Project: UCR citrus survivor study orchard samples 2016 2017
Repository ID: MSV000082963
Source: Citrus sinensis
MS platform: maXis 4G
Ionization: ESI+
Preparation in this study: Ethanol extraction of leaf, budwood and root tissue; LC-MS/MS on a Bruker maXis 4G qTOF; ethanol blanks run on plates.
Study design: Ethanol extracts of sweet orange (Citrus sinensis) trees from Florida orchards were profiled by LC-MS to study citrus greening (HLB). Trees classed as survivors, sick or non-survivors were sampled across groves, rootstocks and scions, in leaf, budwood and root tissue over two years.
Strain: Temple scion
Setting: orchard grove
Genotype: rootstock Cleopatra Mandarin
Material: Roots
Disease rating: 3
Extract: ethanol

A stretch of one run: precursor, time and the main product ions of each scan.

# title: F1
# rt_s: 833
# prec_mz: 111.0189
Product m/z | int
:--- | :---
88.005 | 14
88.999 | 9
92.047 | 8
93.045 | 6
97.009 | 100
98.008 | 20
99.004 | 7
101.939 | 7
106.014 | 91
107.015 | 12
109.016 | 14
111.019 | 8

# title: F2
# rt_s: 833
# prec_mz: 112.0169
Product m/z | int
:--- | :---
74.935 | 7
82.937 | 4
88.004 | 30
97.010 | 100
98.006 | 12
100.013 | 7
106.014 | 59
108.014 | 6
109.019 | 24
110.012 | 4
110.115 | 4

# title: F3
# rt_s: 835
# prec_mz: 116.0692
Product m/z | int
:--- | :---
92.945 | 22
96.947 | 5
97.952 | 9
116.068 | 100

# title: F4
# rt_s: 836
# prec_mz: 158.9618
Product m/z | int
:--- | :---
90.976 | 100
136.973 | 5
143.068 | 7

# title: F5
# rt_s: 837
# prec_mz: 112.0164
Product m/z | int
:--- | :---
84.996 | 8
88.002 | 24
89.002 | 19
94.066 | 5
96.985 | 9
97.008 | 100
98.008 | 15
98.087 | 10
99.005 | 6
100.012 | 23
100.941 | 7
101.002 | 6
102.007 | 8
102.956 | 5
106.014 | 74
107.012 | 29
109.019 | 57
110.015 | 22
112.015 | 8

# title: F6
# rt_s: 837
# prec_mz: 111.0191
Product m/z | int
:--- | :---
78.999 | 22
87.003 | 10
88.001 | 38
89.002 | 24
97.008 | 73
98.006 | 33
100.011 | 8
106.014 | 100
107.010 | 18
109.018 | 28

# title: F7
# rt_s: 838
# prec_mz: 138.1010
Product m/z | int
:--- | :---
96.079 | 7
97.076 | 4
109.070 | 8
111.060 | 6
116.966 | 9
122.081 | 5
136.144 | 3
138.102 | 100

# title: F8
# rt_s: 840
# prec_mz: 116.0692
Product m/z | int
:--- | :---
74.934 | 11
79.918 | 6
92.948 | 9
97.915 | 10
109.019 | 13
116.069 | 100

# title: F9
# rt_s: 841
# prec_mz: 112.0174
Product m/z | int
:--- | :---
79.995 | 5
88.004 | 21
97.008 | 100
98.009 | 23
99.006 | 6
106.013 | 49
106.994 | 7
107.011 | 33
109.015 | 9
110.016 | 24

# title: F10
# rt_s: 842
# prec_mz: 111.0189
Product m/z | int
:--- | :---
78.997 | 11
83.058 | 9
88.004 | 38
93.047 | 9
97.008 | 100
98.001 | 23
100.009 | 14
106.013 | 77
107.010 | 10
109.016 | 28
111.021 | 29

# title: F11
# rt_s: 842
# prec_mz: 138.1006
Product m/z | int
:--- | :---
80.945 | 11
96.068 | 6
109.076 | 6
120.075 | 6
123.068 | 5
138.101 | 100

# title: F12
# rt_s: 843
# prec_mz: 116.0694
Product m/z | int
:--- | :---
74.936 | 17
116.069 | 100

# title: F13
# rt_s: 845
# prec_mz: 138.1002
Product m/z | int
:--- | :---
80.946 | 8
81.068 | 6
116.971 | 6
132.915 | 8
138.103 | 100

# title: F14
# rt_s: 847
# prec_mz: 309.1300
Product m/z | int
:--- | :---
80.951 | 18
90.975 | 29
106.958 | 9
109.062 | 8
140.901 | 6
158.964 | 12
172.969 | 7
190.895 | 13
196.971 | 9
210.986 | 8
228.879 | 8
239.072 | 10
242.932 | 11
249.219 | 8
251.067 | 10
256.858 | 10
258.027 | 13
267.099 | 9
283.119 | 8
307.030 | 7
309.131 | 100

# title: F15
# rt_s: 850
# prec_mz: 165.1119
Product m/z | int
:--- | :---
83.062 | 11
119.976 | 4
121.970 | 5
123.052 | 4
124.082 | 38
125.084 | 11
136.089 | 10
137.066 | 6
139.098 | 5
149.047 | 3
149.079 | 5
150.062 | 4
165.111 | 100

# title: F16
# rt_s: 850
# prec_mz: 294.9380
Product m/z | int
:--- | :---
80.940 | 8
82.944 | 10
90.976 | 48
115.963 | 11
137.132 | 10
140.875 | 7
158.965 | 100
184.986 | 15
192.086 | 9
199.986 | 12
203.064 | 11
208.873 | 9
210.105 | 15
226.951 | 59
226.989 | 9
227.954 | 10
231.199 | 11
236.987 | 6
247.969 | 13
250.214 | 5
252.127 | 8
253.274 | 12
254.283 | 9
256.271 | 11
270.964 | 12
293.148 | 7
293.172 | 8
294.935 | 19

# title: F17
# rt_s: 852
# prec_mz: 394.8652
Product m/z | int
:--- | :---
80.949 | 11
90.975 | 43
107.964 | 11
158.962 | 100
159.966 | 9
175.054 | 14
186.973 | 11
190.904 | 13
196.953 | 10
199.095 | 9
206.894 | 9
208.907 | 11
225.078 | 9
226.949 | 75
227.115 | 11
227.180 | 7
231.935 | 11
232.909 | 7
244.849 | 12
246.891 | 10
284.763 | 11
303.079 | 7
317.054 | 8
329.007 | 8
351.899 | 7
392.994 | 10
393.144 | 8
393.207 | 14

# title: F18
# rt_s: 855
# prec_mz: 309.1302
Product m/z | int
:--- | :---
80.947 | 19
82.944 | 11
90.976 | 8
107.965 | 7
140.066 | 11
148.084 | 9
172.982 | 6
173.981 | 9
177.130 | 9
207.806 | 15
226.130 | 9
234.179 | 8
240.895 | 8
245.072 | 8
260.895 | 11
262.869 | 4
266.126 | 8
268.999 | 13
291.103 | 12
294.180 | 10
307.141 | 7
309.127 | 100

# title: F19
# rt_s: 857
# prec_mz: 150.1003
Product m/z | int
:--- | :---
80.948 | 63
90.972 | 8
96.075 | 9
105.030 | 14
108.078 | 5
108.901 | 6
110.057 | 12
110.085 | 11
123.090 | 8
150.102 | 100

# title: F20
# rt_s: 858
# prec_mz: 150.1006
Product m/z | int
:--- | :---
80.947 | 22
81.117 | 11
82.944 | 7
95.056 | 9
109.038 | 5
110.069 | 25
116.968 | 11
132.060 | 9
133.075 | 10
136.097 | 12
150.102 | 100

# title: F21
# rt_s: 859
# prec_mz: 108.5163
Product m/z | int
:--- | :---
99.514 | 79
100.506 | 41
108.517 | 100

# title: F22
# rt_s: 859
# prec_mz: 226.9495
Product m/z | int
:--- | :---
90.930 | 6
90.956 | 9
90.976 | 100
111.115 | 4
114.956 | 4
116.950 | 5
116.969 | 4
117.979 | 15
125.077 | 5
127.972 | 4
129.970 | 5
141.988 | 4
143.956 | 13
145.951 | 3
157.959 | 3
158.964 | 55
159.966 | 11
161.967 | 11
162.076 | 5
176.960 | 4
179.972 | 9
184.205 | 6
184.987 | 13
186.970 | 4
189.102 | 6
203.003 | 10
204.985 | 5
226.947 | 9

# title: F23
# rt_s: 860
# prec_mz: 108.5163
Product m/z | int
:--- | :---
83.439 | 100
98.946 | 78
108.517 | 89

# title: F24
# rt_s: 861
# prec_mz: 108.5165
Product m/z | int
:--- | :---
88.002 | 100

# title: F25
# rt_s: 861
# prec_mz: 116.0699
Product m/z | int
:--- | :---
74.933 | 8
98.059 | 7
116.068 | 100

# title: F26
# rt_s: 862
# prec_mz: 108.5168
Product m/z | int
:--- | :---
99.510 | 100

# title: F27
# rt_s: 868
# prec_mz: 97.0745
Product m/z | int
:--- | :---
97.075 | 100

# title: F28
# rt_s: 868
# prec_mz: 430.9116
Product m/z | int
:--- | :---
90.975 | 62
96.897 | 7
107.967 | 11
158.962 | 72
181.059 | 12
184.884 | 6
190.894 | 8
192.087 | 16
200.911 | 9
206.890 | 7
216.900 | 7
216.932 | 14
226.908 | 7
226.948 | 100
228.922 | 11
260.894 | 5
285.035 | 13
294.875 | 7
294.936 | 10
320.861 | 7
350.995 | 7
361.041 | 7
362.920 | 7
362.999 | 13
365.109 | 10
384.956 | 9
390.952 | 10
428.203 | 9

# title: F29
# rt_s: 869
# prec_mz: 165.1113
Product m/z | int
:--- | :---
80.047 | 11
83.059 | 21
102.104 | 10
118.973 | 10
121.073 | 8
124.085 | 83
125.033 | 6
125.086 | 26
126.092 | 13
137.106 | 6
140.080 | 7
148.080 | 11
165.109 | 100

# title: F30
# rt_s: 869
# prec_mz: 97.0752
Product m/z | int
:--- | :---
96.057 | 13
97.074 | 100

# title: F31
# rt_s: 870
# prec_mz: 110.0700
Product m/z | int
:--- | :---
88.003 | 8
97.007 | 14
106.015 | 9
110.070 | 100

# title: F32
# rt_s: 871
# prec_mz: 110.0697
Product m/z | int
:--- | :---
88.001 | 4
97.008 | 12
100.012 | 5
106.013 | 7
110.070 | 100

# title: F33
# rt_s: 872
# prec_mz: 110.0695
Product m/z | int
:--- | :---
89.005 | 5
97.008 | 15
98.006 | 3
102.956 | 3
106.014 | 9
110.069 | 100

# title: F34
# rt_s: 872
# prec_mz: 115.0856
Product m/z | int
:--- | :---
111.512 | 8
113.106 | 5
115.084 | 100

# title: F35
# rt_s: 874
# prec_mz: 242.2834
Product m/z | int
:--- | :---
85.101 | 8
106.950 | 7
107.964 | 7
109.076 | 7
127.143 | 6
129.073 | 8
176.007 | 10
176.096 | 4
184.895 | 6
199.225 | 6
200.121 | 7
202.894 | 10
226.082 | 5
226.142 | 16
229.118 | 7
240.213 | 7
242.281 | 100

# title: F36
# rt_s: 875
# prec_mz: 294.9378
Product m/z | int
:--- | :---
90.976 | 45
91.978 | 3
94.961 | 4
158.963 | 45
184.166 | 3
209.006 | 3
225.126 | 3
226.746 | 3
226.951 | 100
228.965 | 3
293.142 | 4

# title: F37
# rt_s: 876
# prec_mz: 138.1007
Product m/z | int
:--- | :---
97.075 | 5
98.069 | 1
111.087 | 1
115.967 | 2
119.958 | 2
120.041 | 3
122.066 | 2
123.059 | 3
129.916 | 4
138.101 | 100

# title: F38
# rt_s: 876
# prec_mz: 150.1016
Product m/z | int
:--- | :---
80.945 | 6
83.059 | 6
108.079 | 7
122.969 | 3
123.089 | 8
132.053 | 5
133.073 | 10
133.097 | 5
134.073 | 13
136.099 | 7
139.963 | 4
150.098 | 100

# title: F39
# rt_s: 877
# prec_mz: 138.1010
Product m/z | int
:--- | :---
84.075 | 6
96.080 | 7
98.099 | 9
115.962 | 10
116.973 | 18
121.068 | 6
123.104 | 7
138.100 | 100

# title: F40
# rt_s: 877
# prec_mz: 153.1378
Product m/z | int
:--- | :---
112.084 | 8
124.087 | 7
125.082 | 9
130.988 | 10
134.068 | 6
135.091 | 15
153.137 | 100

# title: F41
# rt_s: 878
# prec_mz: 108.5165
Product m/z | int
:--- | :---
89.011 | 55
95.014 | 34
98.013 | 100
99.061 | 19
106.016 | 93
107.016 | 48

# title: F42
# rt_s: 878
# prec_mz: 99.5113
Product m/z | int
:--- | :---
88.004 | 69
97.009 | 100
98.005 | 24

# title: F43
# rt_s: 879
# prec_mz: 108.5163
Product m/z | int
:--- | :---
77.971 | 3
85.007 | 4
87.004 | 24
88.956 | 3
94.014 | 4
96.009 | 16
97.009 | 9
98.013 | 100
105.012 | 3
106.988 | 3
107.016 | 13

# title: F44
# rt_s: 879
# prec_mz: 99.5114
Product m/z | int
:--- | :---
78.999 | 9
87.001 | 3
88.003 | 41
89.001 | 5
96.009 | 4
97.009 | 100
98.007 | 10

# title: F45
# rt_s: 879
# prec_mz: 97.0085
Product m/z | int
:--- | :---
85.885 | 49
86.005 | 42
87.000 | 84
94.011 | 25
97.008 | 100

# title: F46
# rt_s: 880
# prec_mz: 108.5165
Product m/z | int
:--- | :---
76.982 | 5
77.996 | 10
85.949 | 6
86.017 | 6
87.003 | 100
95.006 | 4
95.030 | 4
96.008 | 62
97.008 | 14
98.012 | 93
99.012 | 9
99.946 | 7
102.994 | 4
104.037 | 5
105.014 | 15
106.013 | 4

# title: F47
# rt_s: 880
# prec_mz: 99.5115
Product m/z | int
:--- | :---
74.938 | 4
87.002 | 9
88.003 | 23
88.024 | 6
89.003 | 3
92.948 | 6
96.008 | 8
97.009 | 100
98.007 | 19

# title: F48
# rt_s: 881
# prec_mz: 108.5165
Product m/z | int
:--- | :---
77.981 | 6
77.999 | 13
86.006 | 16
86.024 | 4
87.004 | 100
88.002 | 7
90.945 | 3
91.002 | 4
95.007 | 8
95.029 | 7
96.008 | 65
96.043 | 4
97.010 | 8
97.951 | 5
98.013 | 20
98.951 | 4
99.008 | 5
99.946 | 5
102.070 | 4
104.018 | 3
104.032 | 6
105.012 | 28

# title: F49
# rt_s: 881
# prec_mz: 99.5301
Product m/z | int
:--- | :---
74.936 | 10
78.000 | 5
78.999 | 4
79.018 | 5
79.996 | 6
87.003 | 84
88.003 | 38
88.020 | 7
89.001 | 13
90.945 | 7
93.002 | 6
96.009 | 54
97.008 | 100
98.008 | 7

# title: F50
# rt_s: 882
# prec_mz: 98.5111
Product m/z | int
:--- | :---
86.007 | 10
87.003 | 100
88.003 | 16
88.023 | 5
89.002 | 4
90.946 | 4
95.011 | 17
95.029 | 10
96.009 | 88
96.986 | 5
97.008 | 50

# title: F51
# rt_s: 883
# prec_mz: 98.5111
Product m/z | int
:--- | :---
77.998 | 5
86.005 | 12
86.931 | 4
87.003 | 88
87.985 | 4
88.004 | 8
90.945 | 4
95.010 | 9
96.008 | 100
97.010 | 14
